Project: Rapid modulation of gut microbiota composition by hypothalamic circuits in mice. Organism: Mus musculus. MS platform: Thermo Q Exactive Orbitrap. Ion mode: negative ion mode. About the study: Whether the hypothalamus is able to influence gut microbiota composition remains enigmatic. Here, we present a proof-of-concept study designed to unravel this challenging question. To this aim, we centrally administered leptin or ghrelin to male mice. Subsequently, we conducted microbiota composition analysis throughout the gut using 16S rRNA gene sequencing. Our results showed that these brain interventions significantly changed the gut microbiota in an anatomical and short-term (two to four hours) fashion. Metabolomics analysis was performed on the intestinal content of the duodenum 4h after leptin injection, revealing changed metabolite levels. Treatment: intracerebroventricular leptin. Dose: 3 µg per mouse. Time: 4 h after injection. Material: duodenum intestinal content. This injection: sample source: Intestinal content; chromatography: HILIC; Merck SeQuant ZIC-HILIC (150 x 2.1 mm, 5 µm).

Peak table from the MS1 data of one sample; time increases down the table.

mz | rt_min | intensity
185.0574 | 31.91 | 3.2e4
94.0166 | 31.96 | 2.8e4
86.9973 | 31.96 | 2.7e4
182.9569 | 31.96 | 2.3e4
170.8718 | 31.96 | 2.2e4
188.0571 | 31.96 | 1.8e4
91.0274 | 32.02 | 1.6e5
189.0780 | 32.02 | 3.5e4
172.0988 | 32.02 | 3.2e4
766.5427 | 32.02 | 3.1e4
514.2837 | 32.02 | 3.1e4
99.0096 | 32.02 | 2.8e4
83.0255 | 32.07 | 4.3e5
112.9824 | 32.07 | 4.7e4
353.2006 | 32.07 | 3.4e4
227.0933 | 32.07 | 3.1e4
74.9404 | 32.07 | 2.9e4
183.0189 | 32.07 | 2.2e4
201.1251 | 32.07 | 1.8e4
91.0072 | 32.13 | 5.8e5
189.0419 | 32.13 | 2.6e4
132.8718 | 32.13 | 2.6e4
143.8663 | 32.13 | 2.4e4
205.8402 | 32.13 | 2.3e4
112.8974 | 32.13 | 2.2e4
82.9724 | 32.23 | 4.5e5
183.0577 | 32.23 | 6.0e4
113.0192 | 32.23 | 2.2e4
137.0005 | 32.29 | 7.5e4
179.0219 | 32.29 | 2.5e4
148.0529 | 32.29 | 2.1e4
151.0524 | 32.29 | 2.0e4
161.8769 | 32.34 | 2.7e4
206.0214 | 32.34 | 1.6e4
129.9907 | 32.39 | 1.6e4
163.0414 | 32.39 | 1.4e4
92.0107 | 32.45 | 3.4e4
132.9931 | 32.56 | 7.3e5
145.0168 | 32.56 | 2.8e4
222.9030 | 32.56 | 2.5e4
83.0255 | 32.61 | 4.4e5
141.9249 | 32.61 | 2.5e5
137.0004 | 32.61 | 7.1e4
162.0571 | 32.77 | 3.1e4
89.0267 | 32.77 | 2.4e4
